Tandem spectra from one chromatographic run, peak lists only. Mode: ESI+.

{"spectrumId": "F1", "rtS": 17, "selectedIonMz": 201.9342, "peaks": [[201.9332, 100], [142.9896, 8], [133.0602, 8], [140.9113, 7], [184.9719, 6], [184.7795, 5], [116.8870, 4]]}

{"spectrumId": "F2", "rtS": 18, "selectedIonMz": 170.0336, "peaks": [[170.0346, 100], [152.0219, 19], [105.0033, 4], [124.0863, 3], [151.0885, 3], [82.0130, 3]]}

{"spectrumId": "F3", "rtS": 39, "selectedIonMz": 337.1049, "peaks": [[337.1051, 100], [298.1245, 14], [277.2150, 11], [263.0128, 10], [226.9524, 9], [200.1295, 8], [229.0251, 8], [272.0577, 8], [335.0918, 8], [259.1722, 7], [333.0140, 7], [236.1337, 6], [261.0040, 6], [319.1002, 5], [198.9945, 5], [244.9446, 5], [266.9400, 4], [290.8553, 4]]}

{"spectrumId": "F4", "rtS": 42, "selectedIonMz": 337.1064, "peaks": [[337.1037, 100], [334.1667, 13], [244.9346, 10], [258.0739, 10], [167.0258, 9], [312.8945, 9], [186.9532, 9], [239.0079, 9], [164.9865, 8], [206.0715, 8], [335.0964, 7], [247.0515, 7], [321.1494, 6], [335.1249, 5]]}

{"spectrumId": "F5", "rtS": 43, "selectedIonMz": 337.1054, "peaks": [[337.1071, 100], [248.0652, 11], [185.1283, 9], [199.0690, 8], [152.0566, 8], [213.9366, 8], [256.9284, 7], [131.0523, 6], [268.8914, 6], [214.9660, 6], [219.0573, 5]]}

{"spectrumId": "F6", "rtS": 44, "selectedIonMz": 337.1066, "peaks": [[337.1058, 100], [168.0651, 13], [263.0645, 12], [244.9129, 11], [175.0123, 10], [152.0594, 10], [244.9546, 10], [317.0899, 10], [232.9986, 9], [232.0466, 8], [148.0349, 8], [307.0904, 7], [335.0568, 7], [204.9645, 5], [320.0897, 5]]}

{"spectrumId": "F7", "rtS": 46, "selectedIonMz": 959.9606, "peaks": [[959.9627, 100], [404.9541, 19], [846.8773, 13], [772.5739, 12], [311.9894, 12], [719.9947, 12], [708.5319, 11], [877.4240, 11], [136.0653, 10], [211.0590, 10], [584.8797, 10], [813.5038, 10], [514.8344, 9], [602.8477, 9], [747.8806, 9], [181.0434, 8], [210.9175, 8], [540.8546, 8], [923.0262, 8], [673.1102, 7], [783.9919, 7], [844.9066, 7], [393.0383, 7], [814.3136, 6], [829.9920, 6], [873.0903, 6], [699.7922, 6], [166.0831, 5]]}

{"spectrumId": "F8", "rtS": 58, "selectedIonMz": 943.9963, "peaks": [[943.9854, 100], [752.9457, 13], [405.0038, 8], [653.9156, 8], [268.9435, 8], [468.9243, 7], [521.4067, 7], [679.9528, 7], [871.0087, 7], [211.0519, 6], [472.4016, 6], [669.9479, 6], [458.0901, 6], [496.8815, 6], [579.5146, 6], [851.0369, 6], [697.1034, 6], [699.8873, 5], [511.5011, 5], [668.6823, 5], [736.0009, 5], [741.0088, 4], [848.8169, 4], [656.2362, 4], [922.0103, 4], [823.9930, 3]]}

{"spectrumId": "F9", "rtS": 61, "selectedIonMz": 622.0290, "peaks": [[622.0283, 100], [540.0081, 11], [477.9913, 5], [329.9587, 5], [475.9928, 5], [186.9669, 4], [413.9825, 4], [393.9680, 3], [331.9590, 3], [349.9674, 2], [455.9838, 2], [287.9488, 2], [270.9269, 2], [373.9635, 2], [226.9781, 2], [499.9900, 2], [558.0178, 2], [568.6223, 2], [269.9337, 2], [478.7928, 2], [618.7352, 2], [244.9273, 2], [290.9321, 2], [167.9371, 1], [415.9707, 1], [246.9157, 1], [334.9430, 1], [136.0646, 1]]}

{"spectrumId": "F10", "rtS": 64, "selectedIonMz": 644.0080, "peaks": [[644.0054, 100], [440.9204, 17], [544.0467, 16], [364.3832, 15], [178.0416, 14], [204.9724, 14], [382.9571, 12], [432.2552, 12], [201.0053, 12], [512.4153, 11], [596.0540, 11], [373.1188, 10], [388.1692, 10], [337.0988, 10], [337.8527, 9], [444.4460, 8], [554.9186, 8], [551.0532, 8], [551.9105, 8], [555.2292, 8], [187.0307, 7], [512.8660, 7], [566.9308, 7]]}

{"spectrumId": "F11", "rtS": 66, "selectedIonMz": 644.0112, "peaks": [[644.0150, 100], [133.0078, 14], [504.9534, 12], [561.5543, 11], [413.4946, 11], [524.8981, 11], [275.0512, 9], [348.0251, 8], [385.2399, 8], [475.9236, 7], [539.8852, 7], [472.5154, 7], [540.8476, 7], [541.0190, 6], [526.2358, 5], [611.8920, 5], [489.0316, 5]]}

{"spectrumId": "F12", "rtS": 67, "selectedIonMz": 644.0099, "peaks": [[644.0041, 100], [412.9396, 14], [549.1182, 13], [564.8115, 12], [464.4345, 12], [495.4599, 12], [477.0493, 11], [497.1074, 11], [568.4149, 11], [630.9021, 11], [404.8725, 11], [418.4021, 11], [348.0619, 9], [219.0162, 9], [259.1508, 9], [532.1108, 9], [476.9844, 8], [350.7870, 8], [391.0361, 8], [330.8345, 7], [540.3132, 7], [307.9549, 7], [115.0257, 6], [641.9308, 6]]}

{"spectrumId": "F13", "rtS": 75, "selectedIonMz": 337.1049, "peaks": [[337.1042, 100], [170.9095, 13], [225.9793, 12], [151.0120, 9], [215.0158, 9], [244.9471, 8], [277.0471, 8], [199.0989, 7], [217.0453, 6], [169.0182, 6], [317.9426, 6], [205.0494, 6], [263.0009, 6], [335.2381, 6], [189.0321, 5], [196.9288, 5], [256.9558, 5], [221.0346, 5], [291.0170, 5], [206.0661, 4]]}

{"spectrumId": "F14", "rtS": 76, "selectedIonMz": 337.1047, "peaks": [[337.1050, 100], [139.8370, 14], [239.0233, 13], [269.9856, 13], [260.9998, 9], [158.0278, 9], [311.9352, 9], [281.0272, 8], [115.0388, 7], [189.0054, 7], [219.9899, 7], [245.0733, 7], [261.0459, 7], [319.2792, 7], [262.0349, 7], [290.0160, 7], [167.0079, 6], [199.0718, 6], [262.9993, 6], [299.1557, 6], [205.0679, 6], [252.9334, 6], [288.9817, 6], [260.0955, 6], [221.0278, 5], [125.0419, 5], [243.0605, 5], [262.9586, 5]]}

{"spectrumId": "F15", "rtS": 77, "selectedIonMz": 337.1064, "peaks": [[337.1063, 100], [140.0695, 12], [292.9034, 11], [157.0087, 10], [262.9928, 10], [308.0259, 10], [177.9919, 9], [255.9970, 9], [212.0301, 8], [243.0849, 8], [158.0456, 8], [186.0803, 8], [317.9525, 7], [169.0663, 7], [172.9862, 7], [205.0587, 6], [335.0624, 6], [257.2744, 5], [258.0761, 5]]}

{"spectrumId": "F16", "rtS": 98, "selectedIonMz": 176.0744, "peaks": [[176.0761, 100], [84.9586, 36], [159.0436, 24], [131.0019, 21], [149.0125, 20], [115.0361, 20], [100.9641, 14], [167.0194, 12], [146.9961, 12], [114.9697, 10], [165.0039, 9], [119.0343, 6], [122.0574, 6], [130.0518, 4]]}

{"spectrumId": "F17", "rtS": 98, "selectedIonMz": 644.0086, "peaks": [[644.0078, 100], [510.8922, 14], [445.4001, 12], [449.4175, 12], [526.5073, 12], [524.6082, 11], [566.9285, 11], [572.5229, 10], [581.3744, 9], [460.6641, 9], [442.4559, 9], [519.6165, 9], [416.4598, 7], [551.3717, 7], [216.8952, 7], [466.9369, 7], [465.9536, 6], [512.9604, 6], [402.8993, 6], [460.8071, 6], [302.8917, 5], [638.5711, 5]]}

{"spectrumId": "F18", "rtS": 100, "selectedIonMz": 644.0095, "peaks": [[644.0090, 100], [491.9080, 18], [312.9581, 12], [487.8539, 12], [136.0632, 9], [253.9900, 9], [274.9040, 9], [276.9933, 9], [416.9318, 9], [519.6105, 8], [541.0643, 8], [393.8365, 7], [519.1461, 7], [528.5767, 7], [505.9508, 6], [355.7315, 4], [475.9581, 4]]}

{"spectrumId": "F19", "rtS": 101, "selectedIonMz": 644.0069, "peaks": [[644.0060, 100], [556.7972, 14], [367.8698, 10], [468.4622, 10], [338.9827, 9], [508.9437, 9], [572.9788, 9], [196.9932, 8], [486.8554, 8], [436.9793, 8], [476.9783, 8], [158.0407, 8], [628.6566, 8], [406.9706, 7], [505.9124, 7], [543.0104, 7], [481.7763, 6], [515.9861, 6], [388.9640, 5], [225.9796, 4]]}

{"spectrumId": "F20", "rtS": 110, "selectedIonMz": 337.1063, "peaks": [[337.1023, 100], [263.0123, 20], [335.2197, 13], [231.0047, 11], [148.0309, 11], [175.9766, 10], [200.9598, 10], [281.9924, 9], [327.9578, 9], [315.9478, 8], [289.1751, 8], [151.0129, 8], [203.9161, 8], [150.9859, 7], [261.0050, 7], [200.0231, 7], [335.1212, 7], [190.0069, 6], [314.9750, 6], [113.1322, 6], [167.0294, 6], [244.9065, 6], [239.0188, 6], [300.9655, 5]]}

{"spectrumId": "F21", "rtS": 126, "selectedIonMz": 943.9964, "peaks": [[943.9829, 100], [180.0040, 8], [857.5432, 7], [727.0081, 7], [793.2843, 7], [774.5353, 6], [852.0593, 6], [595.7468, 6], [691.8543, 5], [642.8700, 4], [760.7209, 4], [816.7294, 4], [941.1010, 4], [664.8589, 4], [868.9449, 3]]}

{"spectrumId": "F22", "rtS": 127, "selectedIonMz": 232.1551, "peaks": [[232.1523, 100], [85.0284, 31], [85.0446, 16], [100.9663, 15], [192.9858, 14], [162.9998, 12], [221.0229, 12], [183.9812, 11], [141.0027, 11], [144.9605, 10], [190.9642, 10], [123.0626, 7], [164.9697, 7], [191.9794, 6], [205.1278, 6], [203.0385, 5]]}

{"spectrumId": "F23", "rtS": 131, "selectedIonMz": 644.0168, "peaks": [[644.0145, 100], [345.4228, 13], [430.9438, 13], [424.9134, 12], [175.9419, 12], [481.4389, 12], [530.4747, 10], [352.3897, 9], [483.4085, 9], [506.1041, 9], [349.3853, 9], [447.8675, 9], [549.1447, 9], [320.9341, 8], [389.9843, 7], [324.1033, 7], [393.8814, 6], [526.6371, 6], [396.7855, 5], [526.3107, 5], [381.8509, 4]]}

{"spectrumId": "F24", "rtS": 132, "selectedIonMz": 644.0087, "peaks": [[644.0077, 100], [406.9308, 13], [285.9557, 12], [360.6714, 12], [425.4738, 11], [371.4341, 10], [470.1816, 10], [479.8798, 10], [316.8777, 8], [472.9072, 8], [252.0686, 8], [632.9338, 8], [183.9424, 7], [387.4605, 7], [466.7528, 7], [460.1369, 7], [488.9112, 7], [550.1272, 7], [512.4324, 6], [337.3215, 5], [344.9684, 5], [612.9656, 5]]}

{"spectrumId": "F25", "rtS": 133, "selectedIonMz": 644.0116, "peaks": [[644.0159, 100], [516.9301, 11], [553.0671, 10], [424.8503, 9], [625.3200, 8], [555.9362, 8], [411.4663, 7], [535.4935, 7], [374.7709, 7], [354.9145, 6], [564.9913, 6], [606.9323, 6], [115.0364, 5], [522.7375, 5], [632.9008, 5], [136.0635, 5], [481.0289, 5], [510.9545, 4], [551.4294, 4], [599.0648, 4], [397.9860, 3]]}

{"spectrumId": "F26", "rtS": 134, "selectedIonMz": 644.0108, "peaks": [[644.0168, 100], [587.8756, 15], [532.4488, 13], [112.0450, 11], [579.1750, 10], [495.4566, 9], [470.9459, 8], [476.8679, 8], [545.3902, 7], [332.9229, 7], [399.2441, 7], [482.8851, 6], [565.7980, 6], [406.8907, 6], [151.0070, 5]]}

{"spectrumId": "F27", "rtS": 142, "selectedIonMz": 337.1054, "peaks": [[337.1044, 100], [310.9375, 16], [263.0033, 15], [309.9481, 15], [167.0205, 12], [188.9387, 12], [234.0494, 10], [166.0596, 9], [175.0722, 9], [255.7546, 9], [294.9340, 9], [140.0643, 9], [192.9973, 8], [131.0051, 8], [168.9527, 8], [248.0518, 8], [251.0136, 8], [309.0818, 8], [191.9145, 7], [224.9783, 5], [327.8460, 5], [261.0062, 5]]}

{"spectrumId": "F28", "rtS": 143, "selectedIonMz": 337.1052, "peaks": [[337.1058, 100], [149.0122, 13], [279.0468, 13], [228.0155, 13], [256.0007, 13], [244.0409, 12], [307.0287, 12], [155.0016, 11], [221.0372, 10], [150.9799, 10], [281.0188, 8], [228.9382, 8], [239.0428, 7], [243.0167, 7], [182.9833, 6], [335.2850, 6], [219.0217, 5], [326.9691, 5], [235.0743, 5], [252.1805, 5]]}

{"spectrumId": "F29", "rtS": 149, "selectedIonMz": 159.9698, "peaks": [[159.9690, 100], [141.9566, 19], [120.0228, 16], [158.0842, 16], [112.0297, 15], [90.9522, 14], [115.9805, 11], [141.0945, 11], [143.9987, 11], [146.9487, 11], [113.9567, 10], [131.9692, 10], [97.9689, 10], [117.9329, 10], [117.9778, 10], [118.9445, 8], [142.9693, 5]]}

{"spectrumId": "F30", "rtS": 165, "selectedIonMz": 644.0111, "peaks": [[644.0077, 100], [524.8942, 17], [366.8699, 13], [513.5222, 13], [551.0135, 11], [528.4935, 11], [534.8737, 11], [558.6287, 10], [130.0597, 10], [555.8890, 10], [278.8703, 9], [459.4326, 9], [240.9718, 9], [608.5013, 9], [387.2507, 8], [349.1425, 7], [562.2212, 7], [427.1704, 7], [532.8204, 6], [385.9814, 6], [479.0717, 5], [569.8707, 5], [631.3961, 5], [457.8599, 5]]}

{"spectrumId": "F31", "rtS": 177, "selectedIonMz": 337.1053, "peaks": [[337.1049, 100], [294.9706, 22], [149.0132, 17], [326.1094, 16], [223.1231, 15], [86.0079, 14], [151.0077, 13], [208.0851, 13], [86.9902, 12], [136.0780, 12], [300.0376, 11], [184.9883, 11], [205.0671, 11], [133.0322, 9], [187.0277, 9], [199.0272, 9], [136.9646, 9], [152.0541, 9], [293.0947, 9], [335.1195, 9], [98.9829, 9], [112.0517, 9], [259.0262, 9], [266.8625, 8], [203.0687, 8], [266.0230, 8], [81.0322, 7], [263.0003, 7]]}

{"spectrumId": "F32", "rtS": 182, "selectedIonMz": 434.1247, "peaks": [[434.1223, 100], [305.0823, 57], [287.0681, 41], [127.0368, 23], [231.0406, 23], [348.0675, 17], [136.0632, 16], [184.0436, 14], [128.0454, 13], [177.0361, 13], [230.0546, 12], [186.0417, 11], [126.0612, 10], [164.0526, 10], [181.9379, 10], [157.0329, 10], [253.0757, 10], [335.0922, 10], [432.2154, 10], [288.0722, 9], [143.0159, 8], [212.0366, 8], [260.0364, 8], [292.0689, 8], [359.0888, 8], [145.0538, 7], [169.0583, 7], [307.0760, 7]]}

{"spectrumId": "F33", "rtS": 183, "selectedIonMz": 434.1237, "peaks": [[305.0798, 100], [434.1233, 90], [136.0639, 48], [348.0702, 37], [287.0664, 35], [159.0123, 32], [428.0262, 29], [335.0990, 19], [306.0881, 16], [127.0367, 15], [202.0588, 15], [131.0116, 14], [203.0501, 14], [349.0738, 13], [184.0447, 12], [204.9647, 12], [112.0868, 11], [170.9120, 11], [261.1249, 11], [130.0483, 10], [125.0633, 10], [269.0563, 10], [321.0903, 10], [213.1157, 10], [219.1016, 10], [245.0609, 10], [332.9344, 10], [218.0202, 9]]}

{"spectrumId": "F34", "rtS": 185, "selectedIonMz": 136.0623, "peaks": [[136.0602, 100], [119.0366, 16], [75.0118, 13], [106.9980, 10], [134.1130, 7], [91.0559, 5]]}

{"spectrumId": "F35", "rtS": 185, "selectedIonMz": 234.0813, "peaks": [[234.0812, 100], [130.0477, 89], [101.0585, 73], [113.0417, 66], [217.1072, 55], [131.0726, 53], [192.9856, 47], [224.9539, 44], [162.0235, 42], [216.0401, 40], [207.0552, 37], [228.9595, 37], [130.0892, 32], [216.0717, 32], [87.0264, 31], [156.0546, 31], [219.0268, 29], [127.8364, 19], [164.9864, 19], [219.0525, 18]]}

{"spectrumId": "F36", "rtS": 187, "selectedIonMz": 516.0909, "peaks": [[136.0633, 100], [516.0920, 73], [298.0924, 20], [424.7990, 12], [240.9925, 11], [453.0388, 11], [136.0427, 11], [337.1131, 10], [431.5240, 10], [448.0157, 10], [341.9849, 10], [374.0199, 10], [502.9638, 10], [459.0827, 9], [461.4608, 9], [181.0316, 9], [229.0561, 9], [277.0188, 9], [269.1382, 9], [428.0510, 9], [238.0538, 8], [265.7849, 8], [411.1163, 8], [514.1783, 8], [363.0735, 8], [406.1737, 8], [502.0838, 8], [201.0466, 7]]}

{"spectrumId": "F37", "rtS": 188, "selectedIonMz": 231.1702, "peaks": [[231.1729, 100], [130.0698, 8], [176.0473, 8], [195.0084, 7], [86.0972, 7], [216.0610, 7], [132.0254, 7], [134.0117, 6], [145.0477, 6], [142.0508, 6], [162.0259, 5], [121.0494, 5], [207.9518, 5], [208.9805, 5], [215.1332, 5], [106.0488, 5], [131.0242, 5], [213.1520, 5], [204.0188, 5], [144.0083, 4], [86.0612, 4], [132.1017, 4], [156.0452, 3], [204.7927, 3], [128.9851, 3]]}

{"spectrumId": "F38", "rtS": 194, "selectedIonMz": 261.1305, "peaks": [[261.1327, 100], [202.0408, 13], [219.9927, 12], [166.9754, 11], [154.0278, 10], [86.0967, 9], [238.9481, 9], [132.0078, 8], [151.0194, 8], [168.9210, 8], [187.0573, 8], [219.0611, 8], [234.9306, 8], [130.9920, 8], [177.0582, 8], [186.9749, 8], [197.0720, 8], [207.0510, 7], [215.0164, 7], [163.9654, 7], [172.9776, 7], [244.1447, 7], [187.9922, 5]]}

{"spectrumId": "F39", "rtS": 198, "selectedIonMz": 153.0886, "peaks": [[153.0896, 100], [120.0276, 15], [76.9254, 11], [124.0150, 11], [146.9993, 10], [98.9776, 8], [121.0322, 5]]}

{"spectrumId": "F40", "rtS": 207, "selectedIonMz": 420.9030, "peaks": [[420.8986, 100], [86.0964, 56], [213.1629, 35], [185.1650, 24], [409.6653, 24], [244.1273, 22], [201.1272, 20], [102.0535, 18], [211.1183, 17], [141.1074, 16], [283.1045, 15], [351.2023, 15], [248.0332, 15], [362.4107, 15], [97.0282, 14], [120.0848, 14], [235.9937, 14], [285.1665, 14], [370.1686, 14], [274.1060, 13], [373.9710, 13], [162.0219, 12], [240.0771, 12], [323.1353, 12], [358.3916, 12], [211.0246, 12], [241.0808, 12], [308.0850, 12]]}

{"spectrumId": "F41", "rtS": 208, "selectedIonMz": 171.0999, "peaks": [[171.1029, 100], [119.9464, 11], [162.0098, 10], [150.0166, 9], [128.9867, 8], [162.0479, 8], [132.0042, 8], [127.1019, 6], [148.0195, 5]]}

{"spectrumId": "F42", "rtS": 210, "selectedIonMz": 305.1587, "peaks": [[305.1582, 100], [202.1121, 11], [187.0296, 9], [100.9917, 8], [233.0824, 8], [194.9049, 8], [202.0516, 8], [213.0084, 7], [84.0432, 7], [140.0772, 7], [200.0162, 7], [256.1645, 7], [258.1089, 6], [257.1441, 5], [263.0044, 5], [129.0481, 5], [151.9823, 5], [162.0297, 5], [129.1016, 5], [253.0190, 4], [131.0149, 4], [259.0010, 4], [298.1466, 4], [149.0057, 4], [173.0218, 4], [291.0369, 4], [193.0197, 3], [229.0832, 3]]}

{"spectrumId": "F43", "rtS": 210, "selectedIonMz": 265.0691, "peaks": [[265.0678, 100], [217.0635, 22], [255.1731, 13], [85.0299, 12], [218.9669, 12], [116.0147, 12], [129.1010, 11], [208.0532, 11], [114.0503, 11], [157.0108, 10], [193.0444, 10], [207.0763, 9], [216.9330, 9], [199.0331, 9], [200.0039, 9], [185.0130, 8], [241.9813, 8], [263.2420, 8], [219.0609, 7], [82.0673, 7], [210.9276, 7]]}

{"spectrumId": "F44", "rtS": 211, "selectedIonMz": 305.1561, "peaks": [[305.1596, 100], [303.1402, 15], [147.0448, 14], [227.0138, 14], [178.0720, 13], [279.9804, 13], [84.0412, 12], [148.0420, 12], [200.0936, 12], [299.9665, 12], [184.1506, 12], [214.0302, 11], [129.1001, 11], [249.0219, 11], [143.0704, 10], [287.1734, 10], [116.0004, 10], [236.9821, 10], [113.0567, 9], [156.0837, 9], [198.9884, 9], [212.9470, 9], [187.0764, 8], [259.0129, 8], [303.0994, 8], [286.1383, 8], [264.9932, 7], [200.1451, 7]]}

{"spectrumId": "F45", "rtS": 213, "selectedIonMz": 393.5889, "peaks": [[136.0623, 100], [348.0692, 66], [243.0884, 19], [341.1203, 16], [357.1004, 14], [177.0442, 10], [381.1912, 10], [250.0891, 10], [241.0493, 10], [386.8843, 9], [232.0835, 9], [216.0692, 9], [129.1130, 8], [246.9881, 8], [349.7041, 8], [261.0951, 8], [377.0099, 8], [191.0330, 8], [272.9538, 7], [187.1398, 7], [216.0870, 7], [280.1075, 7], [144.0797, 7], [188.9628, 7], [226.1207, 7], [251.0998, 7], [259.1671, 7], [265.8487, 7]]}

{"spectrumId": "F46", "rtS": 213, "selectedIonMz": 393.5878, "peaks": [[136.0596, 100], [348.0662, 47], [137.0599, 25], [243.0901, 25], [341.1314, 24], [184.9937, 14], [288.1336, 14], [140.9956, 14], [175.0936, 14], [390.2234, 14], [172.0881, 13], [210.1043, 13], [261.1465, 13], [228.9872, 13], [267.0435, 13], [170.0397, 12], [228.0670, 12], [342.1400, 12], [170.0253, 12], [303.0641, 12], [350.0844, 12], [149.0146, 12], [290.0503, 12], [366.6962, 12], [375.2174, 12], [379.1986, 12], [193.0666, 11], [223.1046, 11]]}

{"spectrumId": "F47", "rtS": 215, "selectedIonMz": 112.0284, "peaks": [[112.0273, 100], [99.0208, 20], [93.0216, 20], [84.0142, 14], [90.0154, 11], [88.0239, 10], [109.0269, 10], [102.0262, 9], [88.9522, 6], [75.0434, 6]]}

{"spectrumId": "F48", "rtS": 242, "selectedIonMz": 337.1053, "peaks": [[337.1024, 100], [305.1103, 12], [139.1110, 9], [185.9838, 8], [143.0060, 7], [254.0241, 7], [255.1349, 7], [300.1509, 7], [299.1489, 6], [319.1133, 6], [310.1602, 6], [89.0578, 6], [157.1097, 6], [210.0283, 6], [221.9867, 6], [172.0208, 5], [275.1355, 5], [213.1372, 5], [228.0388, 5], [282.1438, 5], [147.1160, 5], [187.0316, 5], [134.0686, 4], [190.8488, 4], [313.0086, 4], [263.0016, 4], [283.0595, 4], [187.1010, 3]]}

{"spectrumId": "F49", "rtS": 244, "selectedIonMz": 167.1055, "peaks": [[167.1060, 100], [84.9587, 15], [162.0063, 15], [143.9952, 8], [125.9878, 7], [156.0641, 7], [102.9681, 6], [144.0478, 6], [144.9806, 4], [131.0011, 4], [151.0921, 3]]}

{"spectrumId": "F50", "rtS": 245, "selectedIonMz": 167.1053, "peaks": [[167.1040, 100], [143.9950, 29], [161.9991, 18], [156.0637, 17], [84.9569, 15], [115.0334, 13], [119.0139, 13], [125.9823, 11], [138.9957, 11], [121.0142, 11], [130.9977, 8], [157.1848, 7], [160.9920, 6], [131.9261, 5], [157.1527, 4]]}

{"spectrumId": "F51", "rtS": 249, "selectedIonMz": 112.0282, "peaks": [[112.0289, 100], [93.0175, 31], [84.0175, 16], [99.0205, 9], [90.0135, 9], [102.0260, 6]]}

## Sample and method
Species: Mus musculus
Acquired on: maXis
Treatment: saline, no Streptococcus
Material: fetal liver
Data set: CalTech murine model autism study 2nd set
